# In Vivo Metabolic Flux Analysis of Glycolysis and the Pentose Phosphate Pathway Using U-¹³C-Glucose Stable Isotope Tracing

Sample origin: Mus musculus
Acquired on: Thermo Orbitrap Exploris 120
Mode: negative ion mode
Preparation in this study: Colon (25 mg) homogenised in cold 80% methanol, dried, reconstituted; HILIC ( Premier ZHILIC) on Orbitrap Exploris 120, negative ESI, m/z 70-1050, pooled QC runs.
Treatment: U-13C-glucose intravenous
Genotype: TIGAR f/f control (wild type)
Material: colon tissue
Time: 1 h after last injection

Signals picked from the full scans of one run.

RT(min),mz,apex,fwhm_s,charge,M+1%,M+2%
7.03,172.9579,9.0e5,13,-,-,-
7.04,166.9837,3.3e5,3,-,-,-
7.04,134.0472,2.4e5,1,-,-,-
7.04,73.0295,1.7e5,16,-,-,-
7.05,201.0255,9.1e5,10,-,-,-
7.05,78.9590,2.1e5,4,-,-,-
7.06,232.9247,4.6e5,86,-,-,-
7.06,117.9287,3.8e5,2,-,-,-
7.06,178.9837,2.0e5,18,-,-,-
7.06,166.9838,3.3e5,2,-,-,-
7.07,192.9114,2.9e5,2,-,-,-
7.07,179.0561,2.2e5,2,-,-,-
7.07,112.0517,5.1e5,2,-,-,-
7.07,196.9943,4.2e5,8,-,-,-
7.07,134.0472,2.4e5,6,-,-,-
7.09,166.9837,3.2e5,1,-,-,-
7.09,78.9590,2.6e5,3,-,-,-
7.09,134.8947,2.9e5,37,-,-,-
7.10,111.0088,3.2e5,4,-,-,-
7.11,166.9837,3.1e5,1,-,-,-
7.11,191.0197,7.6e5,7,-,-,-
7.11,195.9058,9.2e5,4,-,-,-
7.11,192.9114,3.3e5,2,-,-,-
7.12,179.0561,2.1e5,9,1,12,-
7.12,78.9590,3.0e5,1,-,-,-
7.14,141.0170,7.1e5,8,-,-,-
7.14,112.0517,5.0e5,2,-,-,-
7.14,78.9590,3.4e5,2,-,-,-
7.14,201.0255,8.7e5,3,-,-,-
7.14,111.0088,4.0e5,3,-,-,-
7.14,338.9887,1.6e5,20,-,-,-
7.15,166.9837,3.0e5,3,-,-,-
7.16,191.0197,1.1e6,4,-,-,-
7.16,195.9058,1.0e6,3,-,-,-
7.16,117.9288,3.8e5,2,-,-,-
7.16,111.0088,4.7e5,1,-,-,-
7.16,522.9874,2.6e5,12,-,-,-
7.16,96.9696,2.6e5,5,-,-,-
7.16,565.9347,1.9e5,12,1,36,17
7.18,442.0171,3.0e5,12,-,-,-
7.18,463.9866,2.0e5,11,-,-,-
7.18,543.9654,5.9e5,12,1,13,6
7.18,78.9590,4.0e5,3,-,-,-
7.18,176.8953,2.8e5,12,-,-,-
7.18,134.0472,2.4e5,5,-,-,-
7.18,565.9475,2.2e5,12,1,15,-
7.18,271.4728,2.1e5,12,-,-,-
7.18,581.9216,1.7e5,14,-,-,-
7.19,603.9740,3.1e5,12,-,-,-
7.19,191.0197,1.1e6,2,-,-,-
7.19,201.0255,8.9e5,2,-,-,-
7.19,112.0517,5.4e5,8,-,-,-
7.19,111.0088,4.6e5,5,-,-,-
7.19,192.9114,3.6e5,3,-,-,-
7.20,195.9058,9.8e5,3,-,-,-
7.20,543.9529,3.0e5,11,1,25,-
7.21,559.9405,2.7e5,12,-,-,-
7.22,96.9696,2.4e5,30,-,-,-
7.24,114.9341,1.9e5,108,-,-,-
7.25,176.8953,2.6e5,14,-,-,-
7.25,134.0472,2.2e5,2,-,-,-
7.25,192.9114,3.2e5,3,-,-,-
7.27,166.9837,2.9e5,2,-,-,-
7.27,89.0244,3.3e5,3,-,-,-
7.27,73.0295,1.7e5,10,-,-,-
7.28,195.9058,8.5e5,11,-,-,-
7.30,134.0472,2.3e5,4,-,-,-
7.30,89.0244,3.1e5,1,-,-,-
7.31,166.9837,3.0e5,3,-,-,-
7.31,78.9590,2.8e5,4,-,-,-
7.32,192.9114,2.6e5,2,-,-,-
7.32,89.0244,3.1e5,2,-,-,-
7.33,166.9837,3.0e5,4,-,-,-
7.36,192.9114,2.5e5,4,-,-,-
7.36,134.0472,2.3e5,3,-,-,-
7.38,78.9590,2.3e5,5,-,-,-
7.38,179.0561,2.2e5,5,1,10,-
7.39,154.9474,1.3e6,95,-,-,-
7.40,134.0472,2.2e5,2,-,-,-
7.42,179.0561,1.9e5,2,-,-,-
7.42,203.0230,1.8e5,2,-,-,-
7.43,134.0472,2.1e5,2,-,-,-
7.43,192.9114,2.3e5,17,-,-,-
7.44,176.8953,1.7e5,8,-,-,-
7.45,166.9837,2.7e5,2,-,-,-
7.47,112.0517,5.4e5,5,-,-,-
7.47,78.9590,1.7e5,2,-,-,-
7.48,172.9579,9.1e5,58,-,-,-
7.48,89.0244,3.1e5,12,-,-,-
7.49,195.9058,5.9e5,47,-,-,-
7.49,196.9943,4.5e5,41,-,-,-
7.50,179.0561,2.0e5,9,-,-,-
7.50,203.0230,1.7e5,2,-,-,-
7.51,166.9837,2.6e5,7,-,-,-
7.52,134.0472,2.1e5,2,-,-,-
7.53,203.0230,1.6e5,1,-,-,-
7.54,117.9287,3.7e5,17,-,-,-
7.55,112.0517,5.0e5,1,-,-,-
7.55,178.9837,2.3e5,45,-,-,-
7.55,115.0037,1.8e5,11,-,-,-
